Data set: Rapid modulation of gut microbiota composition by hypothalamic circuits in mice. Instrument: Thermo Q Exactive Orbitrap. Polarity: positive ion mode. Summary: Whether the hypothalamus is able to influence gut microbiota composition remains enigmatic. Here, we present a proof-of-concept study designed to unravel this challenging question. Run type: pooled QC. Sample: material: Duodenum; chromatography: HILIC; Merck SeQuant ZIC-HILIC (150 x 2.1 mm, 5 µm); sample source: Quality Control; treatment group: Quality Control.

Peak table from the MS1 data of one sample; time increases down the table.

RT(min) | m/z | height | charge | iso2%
15.73 | 199.975 | 9.2e4 | - | -
15.73 | 168.025 | 7.8e4 | - | -
15.73 | 192.944 | 7.3e4 | - | -
15.73 | 175.954 | 5.5e4 | - | -
15.73 | 383.203 | 5.3e4 | - | -
15.73 | 110.008 | 4.7e4 | - | -
15.73 | 123.040 | 3.6e4 | - | -
15.73 | 223.961 | 2.8e4 | - | -
15.73 | 181.014 | 2.8e4 | - | -
15.73 | 201.123 | 2.2e4 | - | -
15.73 | 502.497 | 2.1e4 | - | -
15.73 | 377.324 | 2.1e4 | - | -
15.78 | 196.154 | 3.1e4 | - | -
15.78 | 234.956 | 2.8e4 | - | -
15.78 | 296.965 | 2.4e4 | - | -
15.78 | 204.957 | 2.0e4 | - | -
15.84 | 255.145 | 1.6e5 | - | -
15.84 | 194.059 | 4.0e4 | - | -
15.84 | 374.239 | 3.5e4 | - | -
15.84 | 121.974 | 2.8e4 | - | -
15.84 | 164.067 | 2.6e4 | - | -
15.84 | 206.077 | 2.4e4 | - | -
15.89 | 192.062 | 2.2e5 | - | -
15.89 | 148.993 | 1.7e5 | - | -
15.89 | 83.080 | 1.4e5 | - | -
15.89 | 388.254 | 9.3e4 | - | -
15.89 | 347.229 | 7.8e4 | - | -
15.89 | 94.045 | 5.6e4 | - | -
15.89 | 96.057 | 5.0e4 | - | -
15.89 | 95.064 | 4.7e4 | - | -
15.89 | 180.087 | 4.2e4 | - | -
15.89 | 177.996 | 3.6e4 | - | -
15.89 | 135.003 | 3.5e4 | - | -
15.89 | 188.128 | 2.7e4 | - | -
15.94 | 418.265 | 3.1e4 | - | -
16.00 | 271.152 | 9.7e4 | - | -
16.05 | 260.197 | 3.9e5 | - | -
16.05 | 170.092 | 3.2e5 | 1 | -
16.05 | 259.086 | 3.0e5 | - | -
16.05 | 114.033 | 5.9e4 | - | -
16.05 | 166.052 | 4.4e4 | - | -
16.05 | 106.039 | 3.0e4 | - | -
16.11 | 137.046 | 8.7e5 | - | -
16.11 | 82.048 | 6.6e5 | - | -
16.11 | 79.990 | 6.2e5 | - | -
16.11 | 62.060 | 2.4e5 | - | -
16.11 | 375.234 | 4.7e4 | - | -
16.11 | 116.082 | 2.2e4 | - | -
16.16 | 200.040 | 1.8e5 | - | -
16.16 | 156.083 | 1.2e5 | - | -
16.16 | 265.012 | 1.0e5 | - | -
16.16 | 233.063 | 7.2e4 | - | -
16.16 | 256.001 | 6.5e4 | - | -
16.16 | 165.146 | 6.4e4 | - | -
16.16 | 383.087 | 5.7e4 | - | -
16.16 | 351.138 | 5.5e4 | - | -
16.16 | 224.051 | 4.7e4 | - | -
16.16 | 194.033 | 4.4e4 | - | -
16.16 | 364.108 | 3.5e4 | - | -
16.16 | 174.124 | 2.4e4 | - | -
16.16 | 124.112 | 2.1e4 | - | -
16.21 | 178.059 | 8.2e5 | - | -
16.21 | 74.060 | 7.8e5 | - | -
16.21 | 110.071 | 5.5e5 | - | -
16.21 | 164.091 | 3.5e5 | - | -
16.21 | 320.157 | 1.8e5 | - | -
16.21 | 329.168 | 1.6e5 | - | -
16.21 | 157.074 | 1.6e5 | - | -
16.21 | 342.139 | 1.5e5 | - | -
16.21 | 167.093 | 1.0e5 | - | -
16.21 | 351.150 | 9.8e4 | - | -
16.21 | 306.159 | 8.7e4 | - | -
16.21 | 203.044 | 7.1e4 | - | -
16.21 | 374.076 | 7.0e4 | - | -
16.21 | 186.067 | 6.0e4 | - | -
16.21 | 88.059 | 6.0e4 | - | -
16.21 | 348.154 | 4.9e4 | - | -
16.21 | 278.147 | 4.6e4 | - | -
16.21 | 396.058 | 4.0e4 | - | -
16.21 | 373.132 | 4.0e4 | - | -
16.21 | 333.128 | 3.8e4 | - | -
16.21 | 216.014 | 3.4e4 | - | -
16.21 | 364.120 | 3.1e4 | - | -
16.21 | 386.102 | 2.4e4 | - | -
16.21 | 370.135 | 2.3e4 | - | -
16.27 | 405.069 | 3.2e4 | - | -
16.32 | 209.052 | 3.6e5 | - | -
16.32 | 225.025 | 4.7e4 | - | -
16.32 | 286.994 | 4.6e4 | - | -
16.32 | 282.003 | 3.9e4 | - | -
16.32 | 294.029 | 3.8e4 | - | -
16.32 | 345.224 | 3.5e4 | - | -
16.32 | 100.050 | 3.1e4 | - | -
16.32 | 303.984 | 2.9e4 | - | -
16.38 | 88.076 | 8.4e5 | - | -
16.38 | 118.066 | 3.0e5 | - | -
16.38 | 62.060 | 2.3e5 | - | -
16.38 | 61.029 | 1.8e5 | - | -
16.38 | 226.118 | 3.5e4 | - | -
16.38 | 251.185 | 3.1e4 | - | -
16.38 | 121.084 | 3.0e4 | - | -
16.38 | 425.337 | 2.1e4 | - | -
16.43 | 137.046 | 8.5e5 | - | -
16.43 | 79.990 | 7.2e5 | - | -
16.43 | 156.072 | 5.0e5 | - | -
16.43 | 124.087 | 1.0e5 | - | -
16.43 | 161.128 | 8.4e4 | - | -
16.43 | 253.129 | 4.4e4 | - | -
16.43 | 85.076 | 3.8e4 | - | -
16.48 | 175.144 | 3.4e5 | - | -
16.48 | 61.040 | 1.9e5 | - | -
16.48 | 83.040 | 1.6e5 | - | -
16.48 | 81.042 | 1.1e5 | - | -
16.48 | 110.059 | 9.1e4 | - | -
16.48 | 347.228 | 8.6e4 | - | -
16.48 | 303.202 | 8.0e4 | - | -
16.48 | 260.096 | 6.0e4 | - | -
16.48 | 185.059 | 6.0e4 | - | -
16.48 | 358.184 | 3.6e4 | - | -
16.48 | 122.060 | 2.6e4 | - | -
16.48 | 124.039 | 2.4e4 | - | -
16.48 | 244.190 | 2.2e4 | - | -
16.54 | 207.109 | 8.8e5 | - | -
16.54 | 82.048 | 7.0e5 | - | -
16.54 | 197.101 | 6.2e5 | 1 | -
16.54 | 359.238 | 6.0e5 | - | -
16.54 | 123.055 | 5.0e5 | - | -
16.54 | 184.130 | 4.4e5 | - | -
16.54 | 84.057 | 4.4e5 | - | -
16.54 | 369.247 | 3.7e5 | - | -
16.54 | 381.220 | 2.0e5 | - | -
16.54 | 349.230 | 1.9e5 | - | -
16.54 | 60.045 | 1.9e5 | - | -
16.54 | 83.080 | 1.9e5 | - | -
16.54 | 130.097 | 1.5e5 | - | -
16.54 | 391.228 | 1.3e5 | - | -
16.54 | 187.131 | 1.2e5 | - | -
16.54 | 219.083 | 9.1e4 | - | -
16.54 | 229.091 | 8.8e4 | - | -
16.54 | 167.104 | 8.0e4 | - | -
16.54 | 285.051 | 8.0e4 | - | -
16.54 | 223.083 | 7.5e4 | - | -
16.54 | 158.093 | 7.4e4 | - | -
16.54 | 275.043 | 6.5e4 | - | -
16.54 | 368.193 | 5.5e4 | - | -
16.54 | 213.074 | 5.5e4 | - | -
16.54 | 388.305 | 3.5e4 | - | -
16.54 | 114.073 | 3.4e4 | - | -
16.54 | 144.138 | 2.8e4 | - | -
16.54 | 202.155 | 2.3e4 | - | -
16.54 | 72.044 | 2.1e4 | - | -
16.59 | 489.114 | 2.3e5 | - | -
16.59 | 270.104 | 8.7e4 | - | -
16.59 | 375.235 | 5.7e4 | - | -
16.59 | 282.078 | 5.3e4 | - | -
16.59 | 361.198 | 3.7e4 | - | -
16.59 | 239.149 | 2.7e4 | - | -
16.59 | 380.326 | 2.7e4 | - | -
16.59 | 297.025 | 2.4e4 | - | -
16.64 | 170.092 | 3.0e5 | - | -
16.64 | 274.187 | 2.3e5 | - | -
16.64 | 83.040 | 1.4e5 | - | -
16.64 | 292.086 | 9.0e4 | - | -
16.64 | 511.096 | 4.8e4 | - | -
16.64 | 305.085 | 3.1e4 | - | -
16.64 | 638.571 | 2.4e4 | - | -
16.64 | 157.108 | 2.2e4 | - | -
16.70 | 130.159 | 9.8e5 | - | -
16.70 | 74.060 | 6.2e5 | - | -
16.70 | 257.124 | 2.8e5 | - | -
16.70 | 227.125 | 2.2e5 | 1 | -
16.70 | 260.171 | 8.3e4 | - | -
16.70 | 181.133 | 3.5e4 | - | -
16.70 | 114.035 | 3.3e4 | - | -
16.70 | 170.117 | 3.2e4 | - | -
16.70 | 153.066 | 3.1e4 | - | -
16.70 | 153.102 | 2.5e4 | - | -
16.70 | 180.087 | 2.3e4 | - | -
16.70 | 154.086 | 2.3e4 | - | -
16.75 | 158.964 | 8.0e4 | - | -
16.75 | 317.218 | 6.9e4 | - | -
16.75 | 114.099 | 4.5e4 | - | -
16.75 | 165.925 | 4.2e4 | - | -
16.75 | 164.920 | 2.8e4 | - | -
16.75 | 123.092 | 2.8e4 | - | -
16.81 | 227.114 | 8.0e5 | - | -
16.81 | 249.096 | 5.1e4 | - | -
16.81 | 82.945 | 2.5e4 | - | -
16.86 | 570.324 | 1.3e5 | 1 | -
16.86 | 166.097 | 2.4e4 | - | -
16.86 | 393.297 | 2.3e4 | - | -
16.86 | 188.128 | 2.2e4 | - | -
16.86 | 242.150 | 2.1e4 | - | -
16.91 | 88.076 | 8.9e5 | - | -
16.91 | 136.048 | 3.3e5 | - | -
16.91 | 146.165 | 2.1e5 | - | -
16.91 | 60.081 | 1.9e5 | - | -
16.91 | 214.647 | 1.8e5 | 2 | -
16.91 | 110.060 | 8.3e4 | - | -
16.91 | 242.642 | 7.3e4 | - | -
16.91 | 312.177 | 7.3e4 | - | -
16.91 | 155.118 | 5.1e4 | - | -
16.91 | 152.022 | 5.0e4 | - | -
16.91 | 96.057 | 5.0e4 | - | -
16.91 | 277.033 | 4.8e4 | - | -
16.91 | 275.076 | 3.6e4 | - | -
16.91 | 230.211 | 3.5e4 | - | -
16.91 | 138.058 | 2.7e4 | - | -
16.91 | 286.009 | 2.5e4 | - | -
16.91 | 171.113 | 2.4e4 | - | -
16.91 | 83.073 | 2.2e4 | - | -
16.91 | 83.046 | 2.2e4 | - | -
16.91 | 123.099 | 2.1e4 | - | -
16.97 | 154.124 | 9.4e5 | - | -
16.97 | 357.249 | 4.6e5 | 1 | -
16.97 | 177.109 | 2.6e5 | - | -
16.97 | 120.095 | 2.3e5 | - | -
16.97 | 154.130 | 2.3e5 | - | -
16.97 | 199.091 | 2.0e5 | - | -
16.97 | 169.094 | 1.6e5 | - | -
16.97 | 191.077 | 1.4e5 | - | -
16.97 | 255.051 | 1.3e5 | - | -
16.97 | 114.062 | 1.2e5 | - | -
16.97 | 136.100 | 1.0e5 | - | -
16.97 | 148.110 | 9.5e4 | - | -
16.97 | 247.037 | 8.1e4 | - | -
16.97 | 343.208 | 7.3e4 | - | -
16.97 | 331.228 | 7.2e4 | - | -
16.97 | 160.097 | 7.1e4 | - | -
16.97 | 272.042 | 4.9e4 | - | -
16.97 | 264.027 | 4.0e4 | - | -
16.97 | 237.008 | 3.2e4 | - | -
16.97 | 215.065 | 3.2e4 | - | -
16.97 | 276.054 | 2.9e4 | - | -
17.02 | 232.165 | 1.4e5 | - | -
17.02 | 245.023 | 4.1e4 | - | -
17.02 | 262.086 | 3.5e4 | - | -
17.02 | 269.019 | 2.9e4 | - | -
17.02 | 267.005 | 2.6e4 | - | -
17.02 | 164.107 | 2.4e4 | - | -
17.02 | 154.072 | 2.2e4 | - | -
17.02 | 145.097 | 2.1e4 | - | -
17.07 | 369.249 | 1.3e5 | - | -
17.07 | 84.066 | 4.4e4 | - | -
17.07 | 284.068 | 3.6e4 | - | -
17.07 | 173.128 | 2.7e4 | - | -
17.07 | 168.102 | 2.4e4 | - | -
17.07 | 83.049 | 2.2e4 | - | -
17.07 | 282.119 | 2.1e4 | - | -
17.07 | 157.061 | 2.1e4 | - | -
17.13 | 246.181 | 2.6e5 | - | -
17.13 | 60.081 | 1.7e5 | - | -
17.13 | 114.062 | 1.1e5 | - | -
17.13 | 185.630 | 5.7e4 | - | -
17.13 | 80.033 | 2.7e4 | - | -
17.13 | 209.138 | 2.3e4 | - | -
17.18 | 74.060 | 6.2e5 | - | -
17.18 | 205.155 | 5.4e4 | - | -
17.18 | 123.594 | 4.9e4 | - | -
17.24 | 257.124 | 1.8e5 | - | -
17.24 | 133.097 | 1.7e5 | - | -
17.29 | 260.197 | 4.8e4 | - | -
17.29 | 345.213 | 2.3e4 | - | -
17.35 | 133.097 | 5.4e5 | 1 | -
17.40 | 189.160 | 4.9e5 | - | -
17.40 | 177.061 | 3.3e4 | - | -
17.45 | 164.930 | 3.2e4 | - | -
17.45 | 299.182 | 2.9e4 | - | -
17.51 | 79.990 | 5.9e5 | - | -
17.51 | 122.084 | 5.8e5 | - | -
17.51 | 123.055 | 5.0e5 | - | -
17.51 | 94.053 | 3.7e5 | - | -
17.51 | 110.057 | 7.2e4 | - | -
17.51 | 183.965 | 4.4e4 | - | -
17.51 | 164.920 | 4.1e4 | - | -
17.51 | 291.032 | 4.0e4 | - | -
17.51 | 158.922 | 2.7e4 | - | -
17.51 | 201.123 | 2.2e4 | - | -
17.56 | 135.088 | 3.5e5 | - | -
17.56 | 128.071 | 2.9e5 | 1 | -
17.56 | 142.939 | 6.4e4 | - | -
17.56 | 70.065 | 5.2e4 | - | -
17.56 | 121.974 | 4.9e4 | - | -
17.56 | 113.107 | 2.6e4 | - | -
17.56 | 502.498 | 2.6e4 | - | -
17.56 | 308.091 | 2.2e4 | - | -
17.56 | 103.095 | 2.0e4 | - | -
17.61 | 284.135 | 4.9e4 | - | -
17.67 | 288.228 | 7.4e4 | - | -
17.72 | 270.119 | 6.7e4 | - | -
17.72 | 96.057 | 3.7e4 | - | -
17.72 | 292.101 | 2.7e4 | - | -
17.78 | 213.098 | 1.7e5 | - | -
17.78 | 235.080 | 2.9e4 | - | -
17.83 | 243.109 | 6.4e4 | - | -
17.88 | 122.084 | 4.2e5 | - | -
17.88 | 60.081 | 1.7e5 | - | -
17.88 | 110.060 | 8.9e4 | - | -
17.88 | 215.139 | 3.1e4 | - | -
17.88 | 170.081 | 2.4e4 | - | -
17.88 | 115.050 | 2.1e4 | - | -
17.88 | 310.310 | 2.1e4 | - | -
17.94 | 246.156 | 1.7e5 | - | -
17.94 | 153.066 | 2.7e4 | - | -
17.94 | 91.029 | 2.0e4 | - | -
17.99 | 81.025 | 3.9e4 | - | -
17.99 | 148.935 | 2.3e4 | - | -
17.99 | 139.915 | 2.0e4 | - | -
18.05 | 88.076 | 9.4e5 | - | -
18.05 | 151.626 | 6.3e5 | 2 | -
18.05 | 79.990 | 6.2e5 | - | -
18.05 | 110.060 | 9.9e4 | - | -
18.05 | 302.243 | 4.1e4 | - | -
18.05 | 96.057 | 3.2e4 | - | -
18.05 | 169.097 | 2.9e4 | - | -
18.05 | 167.118 | 2.5e4 | - | -
18.10 | 276.166 | 2.2e5 | - | -
18.10 | 226.951 | 2.8e4 | - | -
18.15 | 349.208 | 6.1e4 | - | -
18.21 | 189.135 | 6.6e5 | 1 | -
18.21 | 122.084 | 5.0e5 | - | -
18.21 | 170.165 | 1.1e5 | - | -
18.21 | 232.140 | 7.1e4 | - | -
18.21 | 199.143 | 6.6e4 | - | -
18.21 | 305.182 | 5.2e4 | - | -
18.21 | 83.070 | 3.3e4 | - | -
18.21 | 227.916 | 2.7e4 | - | -
18.21 | 182.154 | 2.4e4 | - | -
18.21 | 106.069 | 2.1e4 | - | -
18.26 | 137.046 | 8.3e5 | - | -
18.26 | 74.060 | 8.2e5 | - | -
18.26 | 141.113 | 5.7e5 | - | -
18.26 | 123.055 | 4.9e5 | - | -
18.26 | 102.091 | 2.8e5 | - | -
18.26 | 218.150 | 2.6e5 | - | -
18.26 | 142.948 | 1.3e5 | - | -
18.26 | 75.057 | 7.1e4 | - | -
18.26 | 96.057 | 3.8e4 | - | -
18.26 | 638.571 | 3.4e4 | - | -
18.26 | 172.133 | 3.4e4 | - | -
18.26 | 234.956 | 3.1e4 | - | -
18.26 | 196.097 | 2.7e4 | - | -
18.26 | 152.022 | 2.3e4 | - | -
18.26 | 83.049 | 2.2e4 | - | -
18.26 | 282.119 | 2.1e4 | - | -
18.26 | 174.112 | 2.0e4 | - | -
18.31 | 83.081 | 1.3e5 | - | -
18.31 | 114.063 | 9.7e4 | - | -
18.31 | 240.132 | 6.1e4 | - | -
18.31 | 226.165 | 2.3e4 | - | -
18.37 | 118.066 | 4.6e5 | - | -
18.37 | 62.060 | 3.4e5 | - | -
18.37 | 111.055 | 3.1e5 | - | -
18.37 | 60.045 | 1.7e5 | - | -
18.37 | 114.055 | 4.3e4 | - | -
18.37 | 175.107 | 2.7e4 | - | -
18.37 | 112.039 | 2.4e4 | - | -
18.42 | 136.100 | 2.1e4 | - | -
18.47 | 248.160 | 2.6e5 | - | -
18.47 | 270.142 | 7.1e4 | - | -
18.53 | 132.077 | 6.6e5 | - | -
18.53 | 123.055 | 4.9e5 | - | -
18.53 | 161.128 | 1.5e5 | - | -
18.58 | 137.046 | 8.1e5 | - | -
18.58 | 141.113 | 5.5e5 | - | -
18.58 | 94.062 | 4.4e5 | - | -
18.58 | 61.040 | 2.1e5 | - | -
18.58 | 79.043 | 1.9e5 | - | -
18.58 | 168.123 | 1.8e5 | - | -
18.58 | 204.134 | 1.1e5 | - | -
18.58 | 83.081 | 1.1e5 | - | -
18.58 | 139.098 | 4.5e4 | - | -
18.58 | 175.110 | 3.1e4 | - | -
18.58 | 114.034 | 2.7e4 | - | -
18.58 | 105.074 | 2.2e4 | - | -
18.58 | 121.083 | 2.1e4 | - | -
18.63 | 262.151 | 2.1e5 | - | -
18.74 | 90.977 | 1.4e5 | - | -
18.74 | 261.155 | 4.7e4 | - | -
18.74 | 209.092 | 2.3e4 | - | -
18.79 | 60.045 | 1.5e5 | - | -
18.79 | 89.071 | 8.3e4 | - | -
18.79 | 206.152 | 6.9e4 | - | -
18.79 | 218.150 | 6.7e4 | - | -
18.79 | 198.004 | 3.2e4 | - | -
18.79 | 139.095 | 2.5e4 | - | -
18.79 | 180.022 | 2.3e4 | - | -
18.85 | 110.060 | 9.6e4 | - | -
18.85 | 85.076 | 2.6e4 | - | -
18.90 | 79.990 | 5.3e5 | - | -
18.90 | 123.055 | 4.6e5 | - | -
18.90 | 83.063 | 2.9e5 | - | -
18.90 | 227.925 | 6.3e4 | - | -
18.90 | 108.057 | 5.0e4 | - | -
18.90 | 117.102 | 4.2e4 | - | -
18.90 | 293.895 | 4.1e4 | - | -
18.90 | 167.922 | 3.7e4 | - | -
18.90 | 155.974 | 3.6e4 | - | -
18.90 | 191.928 | 2.6e4 | - | -
18.90 | 157.170 | 2.4e4 | - | -
